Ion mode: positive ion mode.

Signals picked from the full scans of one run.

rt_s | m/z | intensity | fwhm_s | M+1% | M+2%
86 | 904.590 | 2.6e6 | 11 | 58 | 21
86 | 790.560 | 1.7e6 | 11 | 48 | 33
86 | 627.534 | 1.2e6 | 15 | 52 | 12
86 | 887.563 | 6.8e5 | 9 | 54 | 24
86 | 838.559 | 6.6e5 | 9 | 46 | -
86 | 812.543 | 6.3e5 | 9 | 54 | -
86 | 902.575 | 5.3e5 | 12 | 63 | -
88 | 750.540 | 1.5e6 | 24 | 47 | -
88 | 902.393 | 1.3e6 | 9 | 67 | 22
88 | 869.372 | 9.0e5 | 11 | 60 | 21
88 | 885.367 | 7.4e5 | 9 | 25 | -
88 | 886.404 | 6.7e5 | 9 | 73 | 27
89 | 834.599 | 4.9e6 | 20 | 46 | -
89 | 796.619 | 4.8e6 | 26 | 40 | 12
89 | 832.584 | 4.7e6 | 23 | 55 | -
89 | 768.552 | 4.6e6 | 35 | 53 | 21
89 | 766.536 | 2.6e6 | 18 | 50 | -
89 | 724.527 | 2.6e6 | 32 | 43 | 12
89 | 752.557 | 2.6e6 | 35 | 45 | 18
89 | 830.569 | 2.5e6 | 18 | 49 | -
89 | 856.583 | 2.0e6 | 18 | 53 | -
89 | 838.628 | 1.9e6 | 18 | 35 | 18
89 | 858.598 | 1.9e6 | 17 | 60 | -
89 | 87.399 | 1.7e6 | 6 | 9 | -
89 | 854.567 | 1.5e6 | 18 | 62 | -
89 | 794.567 | 1.4e6 | 20 | 42 | -
89 | 772.619 | 1.0e6 | 33 | 42 | -
89 | 860.613 | 1.0e6 | 20 | 52 | -
89 | 449.337 | 9.9e5 | 14 | 36 | -
89 | 780.588 | 7.7e5 | 35 | 45 | -
89 | 654.331 | 7.6e5 | 12 | 49 | -
89 | 820.620 | 7.5e5 | 14 | 50 | -
89 | 804.552 | 6.4e5 | 21 | 56 | -
89 | 798.596 | 5.9e5 | 30 | 49 | -
89 | 740.522 | 5.6e5 | 33 | 51 | -
89 | 822.599 | 5.4e5 | 14 | - | -
91 | 760.583 | 4.7e7 | 32 | 47 | 12
91 | 786.599 | 3.2e7 | 30 | 50 | -
91 | 808.584 | 2.6e7 | 21 | 49 | -
91 | 810.598 | 2.5e7 | 24 | 48 | 22
